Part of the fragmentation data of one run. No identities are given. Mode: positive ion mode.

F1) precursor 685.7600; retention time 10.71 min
{366.2693, 38} {367.2724, 3} {685.7609, 100}

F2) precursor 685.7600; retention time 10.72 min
{336.3343, 3} {358.4107, 3} {366.2975, 100} {367.2771, 7} {653.7947, 4}
{667.8032, 4}

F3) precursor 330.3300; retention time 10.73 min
{90.0561, 4} {120.0937, 4} {145.1052, 44} {186.0589, 60} {230.1950, 4}
{259.8642, 4} {312.2963, 15} {312.3195, 14} {313.3023, 89} {330.3295, 100}

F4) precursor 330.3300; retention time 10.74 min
{312.3391, 100} {313.3254, 81}

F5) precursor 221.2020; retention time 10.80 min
{133.1700, 9} {161.1577, 13} {163.0695, 24} {165.1187, 14} {175.1048, 37}
{177.2086, 16} {179.1625, 17} {193.1366, 13} {203.1317, 100} {204.1959, 14}

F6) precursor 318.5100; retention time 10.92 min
{110.1268, 26} {111.1372, 100}

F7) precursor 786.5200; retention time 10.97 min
{701.3409, 70} {702.1732, 41} {705.3647, 47} {709.5884, 45} {726.4368, 100}
{727.5836, 58} {728.4665, 48} {741.5543, 54} {768.5416, 96} {769.6495, 76}

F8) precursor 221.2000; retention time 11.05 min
{109.0902, 9} {125.0618, 9} {151.0829, 8} {161.1803, 19} {163.1421, 22}
{165.1635, 11} {185.1597, 9} {193.2019, 20} {203.1233, 100} {204.2242, 11}

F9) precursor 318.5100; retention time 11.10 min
{99.1032, 19} {106.1420, 54} {108.1136, 42} {143.9951, 22} {258.1872, 18}
{262.8708, 29} {272.0117, 47} {274.3347, 21} {300.1414, 31} {301.1246, 100}

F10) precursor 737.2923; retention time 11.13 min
{437.1361, 100} {681.2242, 50}

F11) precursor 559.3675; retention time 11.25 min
{415.3613, 17} {427.2781, 18} {499.2581, 36} {501.3815, 24} {503.3445, 74}
{515.4711, 27} {523.4929, 36} {540.6935, 41} {541.5306, 100} {542.5093, 60}

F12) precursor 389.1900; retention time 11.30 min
{277.1115, 4} {333.1689, 100}

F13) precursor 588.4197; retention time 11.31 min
{500.5999, 18} {501.3633, 32} {503.2456, 28} {527.6736, 30} {528.5964, 44}
{530.6475, 25} {553.3330, 41} {569.6669, 41} {570.5382, 100} {571.3922, 90}

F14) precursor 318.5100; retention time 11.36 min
{99.0864, 12} {101.1380, 16} {143.1752, 20} {157.1160, 59} {164.1287, 6}
{169.0831, 13} {243.1418, 12} {265.0537, 12} {300.3234, 31} {301.1739, 100}

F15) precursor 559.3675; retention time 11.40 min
{411.1786, 5} {429.3112, 5} {471.3472, 4} {499.2581, 9} {501.2391, 6}
{503.2509, 100} {504.2765, 4} {540.7789, 5} {541.4604, 30} {542.5010, 14}

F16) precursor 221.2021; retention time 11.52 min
{118.9969, 9} {133.1316, 13} {161.1772, 37} {165.1411, 13} {175.1799, 46}
{177.0798, 5} {179.0106, 23} {193.1216, 20} {203.1181, 100} {204.1720, 25}

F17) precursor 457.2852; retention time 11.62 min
{323.2868, 33} {397.2666, 100} {439.3132, 3}

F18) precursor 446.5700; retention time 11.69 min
{104.1081, 9} {105.1350, 4} {128.0591, 9} {146.1542, 4} {147.0964, 100}
{386.2295, 3} {411.3523, 5} {428.3395, 10} {429.2339, 26} {430.2119, 5}

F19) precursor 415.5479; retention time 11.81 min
{115.0459, 100}

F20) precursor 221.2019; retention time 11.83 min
{125.1140, 2} {161.1224, 4} {163.2039, 3} {175.1886, 7} {177.2034, 2}
{179.1989, 2} {193.1938, 4} {203.1343, 13} {204.2201, 2} {221.2010, 100}

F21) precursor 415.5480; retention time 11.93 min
{115.0225, 100} {397.2434, 2}

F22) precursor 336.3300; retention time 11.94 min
{184.1939, 4} {198.1761, 4} {212.2184, 5} {226.2786, 6} {240.2325, 6}
{254.2917, 4} {266.2919, 4} {301.2750, 36} {318.2970, 5} {319.3189, 100}

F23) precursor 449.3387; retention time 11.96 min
{291.1713, 11} {365.1168, 12} {389.1908, 21} {391.1855, 24} {393.1654, 21}
{405.1112, 13} {413.3274, 12} {417.3824, 13} {431.2978, 100} {432.1907, 18}

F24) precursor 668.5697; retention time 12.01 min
{177.0567, 10} {221.1312, 7} {265.1003, 5} {273.1513, 11} {283.0879, 5}
{327.2438, 5} {371.1786, 58} {511.3332, 100} {650.6630, 5} {651.5075, 30}

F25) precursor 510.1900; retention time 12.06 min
{237.0804, 100} {238.0809, 33} {239.0770, 73} {313.0970, 3}

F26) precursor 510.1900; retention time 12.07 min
{237.0662, 11} {238.0159, 5} {239.0244, 11} {461.0151, 100}

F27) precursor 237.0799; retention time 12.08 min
{152.9812, 4} {171.1077, 6} {181.1673, 3} {191.1938, 11} {193.1989, 5}
{195.1544, 15} {201.1483, 18} {209.1948, 4} {219.2171, 100} {220.2318, 22}

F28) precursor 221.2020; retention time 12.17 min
{162.0932, 7} {163.1736, 18} {164.1975, 4} {165.1880, 6} {177.1790, 8}
{179.1663, 18} {189.2252, 5} {193.0903, 9} {203.1402, 100} {204.1684, 16}

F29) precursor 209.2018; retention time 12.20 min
{113.1225, 5} {135.1043, 5} {139.1015, 25} {149.1402, 28} {152.1504, 28}
{153.1741, 7} {163.1587, 13} {167.0751, 38} {181.2249, 5} {191.0905, 100}

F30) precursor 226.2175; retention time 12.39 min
{86.0673, 62} {100.0884, 87} {123.1384, 20} {141.1032, 46} {150.0290, 33}
{166.0246, 66} {167.1631, 100} {184.0894, 13} {208.1039, 73} {209.2483, 13}

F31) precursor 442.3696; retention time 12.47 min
{313.3260, 16} {357.1700, 26} {369.3403, 13} {382.2849, 18} {383.3004, 16}
{384.2762, 16} {399.2298, 14} {406.3799, 16} {424.3245, 100} {425.2333, 73}

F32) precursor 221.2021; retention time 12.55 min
{109.1446, 8} {147.0906, 10} {149.1874, 7} {161.1375, 12} {163.1891, 17}
{175.0812, 21} {179.1046, 20} {193.0876, 13} {203.1351, 100} {204.2155, 6}

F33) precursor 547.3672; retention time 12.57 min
{417.0997, 11} {459.4574, 8} {473.0923, 11} {487.2310, 31} {489.2200, 29}
{511.4896, 13} {528.7689, 26} {529.4128, 100} {530.3621, 86} {538.4330, 12}

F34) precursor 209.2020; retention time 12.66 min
{124.1575, 7} {139.1287, 15} {149.0142, 24} {152.1443, 16} {153.1457, 10}
{163.1584, 6} {167.1379, 22} {182.1938, 21} {191.0916, 63} {209.1982, 100}

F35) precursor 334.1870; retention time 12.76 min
{97.0925, 35} {101.0545, 39} {109.0839, 24} {113.1099, 34} {115.0970, 40}
{149.1599, 28} {171.1136, 51} {316.3231, 39} {317.2227, 98} {334.1853, 100}

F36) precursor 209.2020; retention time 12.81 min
{113.1501, 6} {123.1591, 6} {139.0572, 26} {149.1172, 49} {151.0946, 10}
{153.0747, 10} {167.1517, 28} {173.1771, 4} {181.1981, 5} {191.1115, 100}

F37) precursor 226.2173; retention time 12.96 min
{86.1084, 68} {100.1261, 74} {136.0751, 5} {150.1635, 33} {166.1465, 72}
{167.2163, 100} {168.2017, 11} {194.2022, 6} {208.2636, 59} {209.2079, 16}

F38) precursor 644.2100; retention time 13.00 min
{223.0460, 9} {225.0811, 7} {357.1406, 6} {371.1762, 13} {372.0942, 9}
{373.1447, 22} {447.1525, 11} {595.0700, 100} {609.1567, 18} {627.4398, 13}

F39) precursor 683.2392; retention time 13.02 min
{553.3943, 31} {595.3914, 37} {623.2742, 59} {625.2999, 79} {627.4656, 100}
{639.0419, 27} {647.4523, 27} {665.8943, 56} {666.8580, 26} {674.4500, 42}

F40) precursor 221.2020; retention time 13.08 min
{123.1095, 6} {137.0632, 8} {159.1055, 6} {161.1459, 31} {163.1611, 18}
{175.2115, 18} {179.1458, 13} {193.1968, 13} {203.0833, 100} {204.0627, 12}

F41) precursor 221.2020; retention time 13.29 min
{123.1452, 10} {136.1291, 9} {147.0125, 12} {161.0930, 30} {162.1209, 7}
{163.0761, 31} {165.1298, 9} {175.1666, 23} {203.2045, 100} {204.1619, 18}

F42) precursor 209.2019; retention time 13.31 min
{124.1375, 8} {139.1813, 23} {149.0072, 46} {151.1223, 9} {152.1765, 20}
{163.1988, 9} {167.0958, 34} {181.1918, 8} {191.1343, 100} {192.1467, 18}

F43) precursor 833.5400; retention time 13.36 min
{298.9509, 100} {327.3402, 26} {489.1472, 54} {533.1567, 38} {563.2291, 30}
{573.4876, 26} {581.2607, 24} {607.2410, 36} {689.5363, 58} {815.5587, 53}

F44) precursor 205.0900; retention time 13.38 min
{95.0803, 11} {135.1438, 20} {145.0850, 18} {147.1381, 10} {149.0683, 100}
{159.0809, 30} {163.1828, 34} {164.1838, 22} {177.1988, 35} {187.1484, 84}

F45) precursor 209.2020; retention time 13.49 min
{100.1072, 7} {135.1587, 7} {139.1546, 14} {149.0010, 18} {151.0711, 9}
{152.1790, 13} {167.1900, 19} {191.0950, 58} {192.2228, 11} {209.2008, 100}

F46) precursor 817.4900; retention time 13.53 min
{264.9559, 3} {282.9647, 100} {535.4617, 28} {557.4574, 28} {575.4885, 4}
{799.5102, 4}

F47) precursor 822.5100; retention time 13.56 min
{325.1035, 3} {368.1460, 10} {382.1883, 5} {386.1113, 8} {586.3168, 53}
{588.4138, 2} {604.3238, 29} {765.4315, 2} {766.4792, 18} {822.5215, 100}

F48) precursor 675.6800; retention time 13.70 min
{114.0917, 3} {184.0741, 100} {185.0775, 33} {186.0783, 13} {261.0378, 2}
{303.3062, 8} {321.3167, 13} {338.3428, 32} {563.1598, 3} {619.2142, 3}

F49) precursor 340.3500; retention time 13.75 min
{95.1032, 3} {150.1739, 3} {171.1813, 3} {241.2883, 4} {269.3078, 2}
{270.2527, 3} {304.3716, 29} {305.3715, 49} {322.3631, 67} {323.3596, 100}

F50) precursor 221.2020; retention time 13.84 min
{123.0258, 9} {161.0868, 17} {163.1533, 19} {165.1215, 10} {175.1975, 24}
{179.0939, 7} {179.9343, 4} {193.1573, 5} {203.1466, 100} {204.1196, 13}

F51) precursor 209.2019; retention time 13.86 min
{124.1614, 10} {135.1080, 8} {149.1149, 44} {151.1565, 14} {152.1547, 33}
{153.1953, 16} {167.1819, 29} {182.1941, 48} {191.1083, 100} {192.2062, 12}

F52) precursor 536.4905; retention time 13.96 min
{133.0361, 5} {239.1237, 40} {273.2222, 4} {379.2981, 100} {519.3654, 43}

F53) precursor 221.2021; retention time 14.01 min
{111.1236, 9} {132.9713, 13} {161.0740, 19} {163.2005, 21} {165.1477, 14}
{175.1251, 41} {179.0731, 25} {193.0424, 18} {203.1940, 100} {204.1647, 12}

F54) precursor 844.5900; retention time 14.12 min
{408.6503, 22} {626.2142, 100} {644.5533, 24} {755.8221, 29} {759.8922, 53}
{784.5616, 23} {787.6603, 38} {788.6382, 100} {795.3843, 44} {826.4473, 51}

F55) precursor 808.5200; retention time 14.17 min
{152.0075, 9} {219.1755, 5} {241.1576, 5} {370.1756, 17} {371.1788, 16}
{372.1815, 5} {588.3439, 4} {589.3469, 12} {590.3500, 10} {808.5178, 100}

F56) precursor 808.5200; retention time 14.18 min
{241.1552, 5} {370.1947, 31} {371.2123, 30} {372.1989, 7} {588.4403, 35}
{589.4267, 100} {590.4264, 48}

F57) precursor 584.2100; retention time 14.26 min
{237.0802, 100} {238.0808, 32} {239.0768, 55} {311.0989, 5} {312.0999, 3}
{313.0964, 5}

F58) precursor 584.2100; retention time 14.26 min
{237.0608, 15} {238.0796, 7} {239.0909, 11} {373.0831, 4} {533.3911, 2}
{534.3491, 10} {535.1369, 100}

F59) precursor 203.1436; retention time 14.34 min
{129.0231, 2} {143.1109, 100} {145.1228, 3} {147.1277, 6} {157.0555, 5}
{161.1271, 19} {162.1227, 3} {175.1660, 8} {185.0812, 17} {200.1217, 2}

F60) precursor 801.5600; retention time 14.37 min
{203.1477, 5} {219.1427, 100} {560.1149, 5} {728.3934, 10} {782.5627, 2}
{783.3270, 3} {784.4195, 61}

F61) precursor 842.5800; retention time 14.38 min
{712.4608, 61} {757.9594, 36} {765.6815, 43} {782.4572, 67} {799.1044, 51}
{805.8321, 48} {806.7455, 39} {817.0963, 50} {823.8814, 33} {825.4214, 100}

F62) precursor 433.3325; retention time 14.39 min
{99.1046, 19} {127.1048, 74} {141.1374, 70} {149.0295, 12} {275.1499, 92}
{289.1408, 100} {293.1696, 23} {307.3018, 21} {415.2668, 7} {416.2578, 6}

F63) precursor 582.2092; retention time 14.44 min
{237.0668, 30} {311.1826, 5} {371.1226, 10} {533.1313, 100} {563.6336, 2}
{564.4492, 3} {565.4326, 4}

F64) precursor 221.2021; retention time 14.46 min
{113.0857, 1} {161.1936, 3} {162.1711, 2} {165.1854, 1} {175.0669, 4}
{179.0159, 3} {193.1425, 2} {203.1853, 13} {204.1714, 2} {221.2004, 100}

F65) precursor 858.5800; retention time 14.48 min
{709.1587, 37} {773.2681, 100} {774.2244, 52} {781.7886, 74} {798.2554, 38}
{799.1934, 68} {800.3773, 56} {815.3596, 57} {840.3353, 48} {841.3488, 85}

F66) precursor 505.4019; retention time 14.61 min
{375.2597, 12} {417.2297, 14} {445.2813, 43} {446.4977, 12} {447.3858, 19}
{469.3893, 17} {487.3247, 63} {488.2836, 40} {496.9052, 100} {497.5551, 20}

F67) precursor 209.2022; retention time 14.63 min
{124.1345, 11} {139.1556, 19} {149.0280, 44} {151.0739, 12} {153.1908, 7}
{163.1547, 15} {167.0929, 41} {173.1660, 6} {181.1301, 9} {191.1171, 100}

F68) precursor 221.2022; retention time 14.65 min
{133.0919, 7} {147.1688, 12} {149.1700, 7} {161.1690, 26} {175.1896, 32}
{177.2085, 7} {179.1301, 15} {193.1151, 8} {203.1773, 100} {204.1150, 24}

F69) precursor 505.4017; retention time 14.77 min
{417.2207, 15} {419.4872, 11} {421.0625, 15} {445.1195, 20} {446.1914, 11}
{447.1316, 33} {469.4579, 16} {487.2479, 84} {488.3262, 61} {496.9836, 100}

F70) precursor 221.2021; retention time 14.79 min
{113.1294, 8} {121.0544, 9} {124.9376, 10} {161.1786, 20} {163.0960, 20}
{175.1091, 30} {179.0494, 8} {193.2238, 10} {203.1400, 100} {204.0273, 20}

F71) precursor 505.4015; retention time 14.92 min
{417.2083, 18} {429.3481, 15} {431.3089, 16} {445.8325, 30} {447.1820, 29}
{469.3139, 20} {487.3763, 91} {488.3311, 51} {489.1530, 17} {497.1277, 100}

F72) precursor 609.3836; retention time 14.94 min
{419.2622, 59} {475.3915, 74} {479.2188, 28} {549.2077, 92} {551.2552, 46}
{553.4105, 19} {565.3447, 26} {590.8283, 44} {591.5501, 100} {592.4099, 65}

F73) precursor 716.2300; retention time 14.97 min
{223.0646, 11} {237.0804, 47} {281.0524, 18} {285.0108, 9} {299.0630, 11}
{341.0191, 34} {355.0712, 100} {359.0302, 25} {371.1024, 15} {429.0905, 30}

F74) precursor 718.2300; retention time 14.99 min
{237.0802, 65} {238.0804, 22} {239.0766, 27} {341.0183, 37} {343.0168, 34}
{355.0713, 97} {356.0720, 59} {357.0691, 100} {361.0283, 27} {431.0888, 46}

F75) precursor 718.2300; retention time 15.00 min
{373.1265, 10} {429.0899, 15} {430.1562, 13} {431.1122, 27} {445.1310, 10}
{446.1790, 8} {447.1614, 25} {668.3430, 15} {669.2231, 100} {683.2095, 41}

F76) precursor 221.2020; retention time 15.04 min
{121.1255, 8} {133.1414, 7} {161.0716, 16} {163.1398, 26} {165.1497, 7}
{175.1345, 20} {179.0678, 17} {193.1766, 8} {203.0997, 100} {204.1853, 12}

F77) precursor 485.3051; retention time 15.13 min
{123.0420, 56} {164.9212, 60} {181.0847, 88} {195.1003, 73} {223.0948, 52}
{253.1415, 67} {256.2641, 100} {295.1517, 67} {353.1952, 58} {425.1813, 49}

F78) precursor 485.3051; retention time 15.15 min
{353.2082, 19} {355.2130, 19} {359.3019, 14} {397.1386, 28} {411.1508, 19}
{425.2176, 65} {427.1369, 24} {467.3069, 100} {468.3151, 15} {476.0086, 14}

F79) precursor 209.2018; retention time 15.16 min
{139.1725, 13} {149.0216, 22} {151.1755, 6} {152.1812, 11} {153.1726, 7}
{167.1349, 17} {182.2215, 20} {191.1102, 46} {192.2328, 10} {209.1996, 100}

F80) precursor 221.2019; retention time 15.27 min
{133.1086, 8} {136.1799, 11} {161.1470, 18} {163.1806, 32} {165.0464, 15}
{175.1212, 17} {179.2008, 29} {193.1392, 17} {203.1030, 100} {204.1301, 11}

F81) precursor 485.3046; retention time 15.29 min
{123.0425, 63} {164.9216, 55} {181.0845, 89} {195.1010, 67} {223.0960, 66}
{239.1252, 45} {267.1195, 54} {329.1720, 55} {344.1874, 45} {353.1938, 100}

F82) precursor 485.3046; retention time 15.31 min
{295.2211, 22} {355.1097, 23} {359.2759, 21} {397.2625, 40} {425.2796, 64}
{427.4170, 27} {466.5370, 30} {467.3147, 100} {468.4179, 42} {476.0685, 20}

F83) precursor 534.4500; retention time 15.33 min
{385.2629, 26} {447.2544, 26} {474.1949, 47} {475.1635, 70} {476.4561, 31}
{477.2583, 24} {499.3379, 41} {516.5010, 100} {517.4269, 90} {525.6591, 35}

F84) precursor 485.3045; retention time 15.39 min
{164.9211, 48} {179.1049, 39} {181.0843, 100} {195.0997, 51} {239.1267, 45}
{253.1401, 39} {256.2658, 60} {329.1744, 43} {344.1900, 49} {353.1962, 69}

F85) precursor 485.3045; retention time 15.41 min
{297.2345, 29} {355.1375, 36} {397.2232, 43} {411.2925, 29} {425.2059, 100}
{427.2433, 31} {466.5538, 45} {467.3528, 98} {468.3444, 47} {476.3180, 36}

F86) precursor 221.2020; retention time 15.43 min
{123.0687, 8} {133.0433, 7} {161.1470, 27} {162.0776, 8} {163.1106, 22}
{165.1566, 12} {175.1509, 21} {179.1759, 20} {203.1320, 100} {204.1751, 26}

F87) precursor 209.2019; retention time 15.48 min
{113.1068, 13} {135.1409, 7} {149.1202, 56} {151.1384, 23} {153.1994, 14}
{163.1313, 18} {167.1450, 55} {182.2112, 53} {191.1823, 100} {192.2022, 25}

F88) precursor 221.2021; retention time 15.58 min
{113.1407, 15} {161.1675, 18} {162.1180, 13} {163.1886, 23} {165.1558, 9}
{175.1827, 50} {179.2135, 24} {193.1624, 12} {203.1599, 100} {204.1260, 12}

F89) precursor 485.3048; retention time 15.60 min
{123.0416, 60} {164.9212, 57} {181.0839, 81} {223.0948, 41} {267.1203, 39}
{329.1730, 62} {330.1771, 100} {343.1915, 43} {344.1927, 73} {353.1949, 52}

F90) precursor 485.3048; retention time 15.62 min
{295.0825, 15} {353.3135, 28} {355.1464, 29} {397.2314, 27} {411.2418, 13}
{425.2281, 59} {427.1032, 28} {449.0824, 19} {467.3604, 100} {468.2957, 34}

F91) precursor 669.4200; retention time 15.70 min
{469.2831, 25} {537.3931, 29} {539.3320, 41} {571.5466, 49} {608.9105, 28}
{611.2719, 100} {613.2537, 35} {625.2546, 39} {651.3795, 87} {652.5655, 27}

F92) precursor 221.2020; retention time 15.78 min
{113.1111, 11} {159.1013, 8} {162.1206, 10} {165.1318, 11} {175.2254, 27}
{177.1529, 14} {179.2170, 19} {193.1245, 16} {203.1312, 100} {204.1885, 17}

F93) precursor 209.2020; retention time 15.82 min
{135.1082, 3} {139.0573, 9} {149.0182, 19} {151.1636, 6} {152.1502, 15}
{163.1935, 5} {167.0534, 17} {191.1013, 54} {192.2469, 11} {209.1983, 100}

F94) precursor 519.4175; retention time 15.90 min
{123.1349, 15} {239.0455, 12} {387.2955, 26} {389.1490, 13} {415.1771, 15}
{445.2166, 13} {459.1164, 46} {461.2670, 42} {501.3224, 100} {502.3263, 34}

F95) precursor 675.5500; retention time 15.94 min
{184.0157, 100} {591.1843, 2} {593.3158, 2} {615.3332, 5} {617.3156, 3}
{619.3983, 6} {631.4595, 2} {657.4515, 20} {658.4459, 5} {667.0090, 3}

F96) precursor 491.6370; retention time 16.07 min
{403.2452, 3} {431.0831, 4} {433.3717, 4} {447.2003, 3} {455.2058, 4}
{459.5609, 100} {473.2096, 10} {474.2467, 8} {475.1879, 4} {482.9227, 10}

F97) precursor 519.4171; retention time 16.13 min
{370.1747, 9} {389.3189, 9} {401.2682, 12} {457.4220, 12} {459.1960, 31}
{461.2646, 33} {473.3777, 9} {487.4509, 11} {501.2458, 100} {502.2120, 16}

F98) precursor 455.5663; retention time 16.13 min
{105.0551, 4} {106.0630, 29} {114.0916, 97} {122.0581, 32} {136.0739, 36}
{137.0817, 100} {138.0849, 2} {209.0800, 2} {315.1573, 4} {329.1720, 2}

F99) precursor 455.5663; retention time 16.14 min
{114.0497, 28} {136.0973, 20} {137.1107, 49} {367.2287, 17} {381.2176, 20}
{395.1924, 31} {397.1873, 26} {423.5183, 100} {437.1989, 50} {438.2072, 33}

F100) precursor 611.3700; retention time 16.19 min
{443.1797, 9} {444.1831, 3} {499.2420, 100} {500.2452, 41} {555.3049, 46}
{556.3085, 22} {611.3682, 6}

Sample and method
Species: Homo sapiens
Acquired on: LTQ Velos ETD
Method: lipidomics LC-MS/MS positive mode
Material: cerebrospinal fluid
Clinical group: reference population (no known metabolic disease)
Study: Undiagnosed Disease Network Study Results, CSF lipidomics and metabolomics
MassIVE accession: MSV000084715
